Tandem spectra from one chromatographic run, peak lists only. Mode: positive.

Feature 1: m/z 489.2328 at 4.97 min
465.253	999
431.278	867
447.241	659
80.947	358
432.282	299
448.245	238
433.248	221
453.260	194
429.228	184
483.261	133
469.253	119
337.249	117
393.209	114
387.826	101
489.238	98
310.231	91
466.249	91
287.138	88
321.252	88
199.151	83
411.203	81
456.285	81

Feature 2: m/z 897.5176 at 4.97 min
489.234	999
491.242	566
490.241	287
453.255	205
431.279	177
432.279	160
492.237	150
465.252	100
856.538	96
454.256	92
447.239	86
373.278	83
489.721	74
449.292	73
450.287	69
862.551	68
80.947	55
355.260	55
646.352	55
689.851	53
812.393	52
819.893	52

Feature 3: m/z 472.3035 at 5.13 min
472.306	999
397.273	74
454.294	71
431.266	47
250.890	39
398.282	38
358.750	32
315.075	32
178.919	30
317.313	30
326.893	30
467.146	30
470.260	30
252.950	28
301.075	27
356.741	27
171.074	26
354.862	26
140.069	24
177.127	24
455.191	24
401.246	23

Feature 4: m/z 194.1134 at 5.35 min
135.043	999
107.049	372
136.048	106
95.090	77
147.011	68
125.057	58
141.971	55
141.023	54
135.925	53
149.962	53
172.918	53
149.937	47
130.977	42
92.900	32

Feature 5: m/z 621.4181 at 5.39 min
540.005	999
477.988	380
558.015	335
393.973	233
476.001	184
415.970	169
541.009	165
331.952	136
455.987	112
413.974	107
621.411	97
457.983	80
329.962	79
248.980	79
559.016	67
285.951	66
353.959	66
478.990	66
416.967	65
292.928	62
411.982	62
168.003	56

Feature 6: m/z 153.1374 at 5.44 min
153.138	999
109.038	187
96.079	130
133.018	92
97.970	88
103.955	80
105.005	80
108.913	76
97.932	74
82.062	72
90.948	72
81.960	71
90.900	71
102.940	69
92.897	44
111.089	40

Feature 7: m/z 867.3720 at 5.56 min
453.172	999
454.168	382
455.168	237
534.836	63
656.751	63
540.577	62
143.082	59
254.842	59
456.181	58
824.367	57
765.422	56
766.380	56
443.295	55
700.138	55
454.245	53
593.411	53
777.496	53
198.954	52
622.505	52
126.090	51
675.111	50
649.068	47

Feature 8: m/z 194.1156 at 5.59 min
107.048	999
135.044	813
135.115	122
116.963	114
144.924	111
125.967	98
95.049	92
96.052	92
188.923	87
153.994	81
152.931	79
188.982	79
98.971	74
93.071	68
131.948	68
106.973	57
115.001	55

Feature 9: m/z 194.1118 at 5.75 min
135.044	999
107.049	282
126.081	140
116.014	100
81.960	85
194.116	79
107.932	77
154.943	69
168.939	68
169.945	66
129.936	65
79.052	63
115.959	62
136.050	62
149.034	62
183.909	62
136.957	59
132.955	52
125.931	51
151.060	32
169.060	32

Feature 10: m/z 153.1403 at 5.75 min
153.138	999
115.955	111
98.962	105
135.028	103
82.066	94
123.045	88
84.960	86
96.079	86
113.965	86
136.934	73
151.061	71
110.912	66
111.089	64
125.056	62
150.936	53

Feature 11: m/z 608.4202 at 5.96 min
357.280	999
449.258	303
358.283	225
431.249	204
467.269	148
403.269	59
412.274	54
339.269	53
450.265	52
215.181	44
432.251	43
161.132	41
275.201	40
359.287	39
412.781	39
261.191	35
243.212	35

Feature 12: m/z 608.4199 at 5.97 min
357.279	999
449.258	229
358.283	214
431.247	116
467.266	115
359.282	56
432.251	47
450.268	43
403.272	43
247.169	37
321.257	36
468.269	36
339.266	35
412.273	34
608.418	33
412.774	32

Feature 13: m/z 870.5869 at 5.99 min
337.274	999
478.293	892
460.281	224
338.274	203
479.296	160
417.241	90
263.237	81
475.237	77
306.278	70
216.062	66
480.295	58
429.211	57
357.278	43
339.278	42
461.283	41
839.515	40
358.279	34
155.008	30

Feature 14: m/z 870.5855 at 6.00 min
337.274	999
478.292	961
460.283	282
479.295	225
338.276	210
475.791	68
263.239	64
306.279	54
475.243	43
480.303	42
198.050	41
461.286	37
173.022	36
473.243	36
357.277	35
417.240	34

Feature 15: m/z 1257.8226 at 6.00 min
473.240	999
475.236	365
474.245	215
865.536	63
476.242	52
866.544	48

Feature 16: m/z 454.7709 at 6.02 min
415.280	999
357.281	461
358.283	287
416.288	267
433.298	215
449.260	189
434.297	133
215.184	112
431.241	105
201.167	82
413.244	80
195.142	73
352.132	72
280.267	63
192.153	60
425.128	56
93.072	55
81.074	53
207.134	52
333.295	52
436.930	51
140.894	46

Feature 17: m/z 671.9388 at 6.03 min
475.795	999
357.282	728
476.291	596
280.151	434
289.153	241
358.282	182
520.338	173
184.074	167
477.293	132
476.800	111
431.239	91
467.283	91
521.341	87
450.268	82
321.262	80
483.245	73
502.336	70
271.098	69
339.265	59
169.131	56
467.791	55
315.286	51

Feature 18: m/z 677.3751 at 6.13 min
677.369	999
172.962	158
548.166	121
453.104	102
265.021	100
459.253	100
439.001	98
620.100	96
177.014	94
299.985	94
450.968	87
554.152	87
537.148	81
538.121	79
515.991	75
542.146	72
579.052	72
584.668	72
614.967	72
627.203	72
252.981	68
373.023	68

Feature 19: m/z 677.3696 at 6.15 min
677.378	999
417.075	133
282.189	122
135.013	116
117.997	109
181.082	109
629.685	109
249.066	105
440.199	101
270.025	98
441.759	96
474.197	94
175.031	92
140.925	90
468.263	90
84.080	88
127.015	86
99.983	83
139.990	77
332.037	77
433.746	77
342.830	75

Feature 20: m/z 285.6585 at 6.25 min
167.044	999
131.003	919
184.077	749
248.888	726
211.111	647
104.105	601
208.000	511
80.945	488
226.940	465
256.898	465
277.153	465
240.101	454
81.069	443
147.048	431
162.943	431
243.138	431
112.988	420
132.996	420
258.038	420
257.016	397
137.968	386
116.972	375

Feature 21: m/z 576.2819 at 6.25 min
459.245	999
104.107	596
518.322	362
460.254	286
146.981	276
519.328	266
574.487	220
373.355	127
449.189	123
522.347	107
357.100	105
249.188	101
412.999	99
331.226	97
550.109	97
206.034	95
273.005	95
407.736	93
557.275	91
105.110	89
290.882	89
296.057	87

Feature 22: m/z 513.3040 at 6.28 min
513.307	999
459.252	274
104.106	256
415.222	124
184.077	92
355.019	83
198.926	79
254.996	79
183.908	76
293.068	76
353.170	76
128.945	74
173.118	74
198.089	74
252.146	74
431.262	74
167.914	73
401.988	73
146.977	69
202.108	69
307.183	66
395.279	66

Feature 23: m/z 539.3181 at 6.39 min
539.320	999
483.248	124
184.892	98
485.267	55
104.106	53
185.041	45
164.933	44
283.268	44
117.963	43
437.193	40
280.262	39
400.997	38
339.281	37
491.327	36
341.171	36
293.201	35
210.962	33
270.102	33
377.269	33
537.271	32
163.980	31
264.055	31

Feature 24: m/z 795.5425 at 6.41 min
795.548	999
538.521	473
539.501	129
312.291	110
540.542	92
295.179	90
431.801	83
636.998	80
529.085	78
363.814	76
459.262	76
525.046	75
167.058	70
327.220	66
139.118	64
346.343	64
282.883	63
216.887	61
383.165	61
661.269	61
340.008	59
758.054	59

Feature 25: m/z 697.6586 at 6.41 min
360.323	999
184.070	319
90.978	129
83.086	106
350.182	104
215.079	100
104.111	97
141.073	97
359.171	97
216.074	87
360.275	87
485.276	87
302.918	85
199.928	83
222.885	83
524.257	83
544.992	83
558.150	72
128.953	70
267.113	70
261.148	59
305.006	59

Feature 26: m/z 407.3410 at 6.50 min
407.344	999
405.262	55
379.285	51
191.104	47
186.913	40
169.044	39
185.072	39
178.925	37
329.946	37
149.097	33
233.154	33
362.189	33
84.082	31
346.220	28
136.084	28
286.887	28
273.056	27
182.084	25
325.790	25
377.067	25
187.055	24
213.048	24

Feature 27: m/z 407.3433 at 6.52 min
407.345	999
184.077	119
331.105	114
218.992	103
357.102	90
177.051	85
338.154	85
294.282	76
134.957	75
220.024	73
235.099	73
293.191	71
360.083	67
121.098	66
185.983	64
340.274	57
214.087	51
298.799	50
309.045	39
228.044	35

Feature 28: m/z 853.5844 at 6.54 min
853.579	999
670.619	278
233.134	256
794.603	182
508.978	164
489.317	158
544.331	147
144.064	129
344.231	118
503.350	118
128.953	112
460.248	112
156.981	107
683.099	107
226.951	105
483.251	105
816.951	101
204.084	96
120.068	94
561.188	92
583.085	92
725.974	88

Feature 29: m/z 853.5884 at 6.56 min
853.579	999
794.603	380
184.074	141
796.603	129
328.326	127
520.313	112
194.030	107
670.597	100
370.262	98
174.955	91
504.122	86
606.387	83
343.039	77
344.764	70
526.285	70
379.171	69
186.074	67
234.872	67
289.874	67
355.200	65
575.406	65
350.262	64

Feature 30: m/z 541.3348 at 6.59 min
541.334	999
242.061	146
109.099	143
183.032	138
86.058	136
173.155	131
184.899	120
283.274	120
107.086	115
222.009	115
449.183	110
298.838	105
148.118	102
179.106	100
485.289	100
200.946	97
337.187	95
482.326	92
85.099	90
340.289	90
341.210	87
364.114	87

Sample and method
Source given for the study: multiple bacteria species
MS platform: maXis
Strain: Acidaminococcus sp. D21
Medium: fecal culture medium with bile salts
Time: 72 h anaerobic incubation
Method: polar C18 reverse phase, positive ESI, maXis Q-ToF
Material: bacterial culture
Extract: methanol
Data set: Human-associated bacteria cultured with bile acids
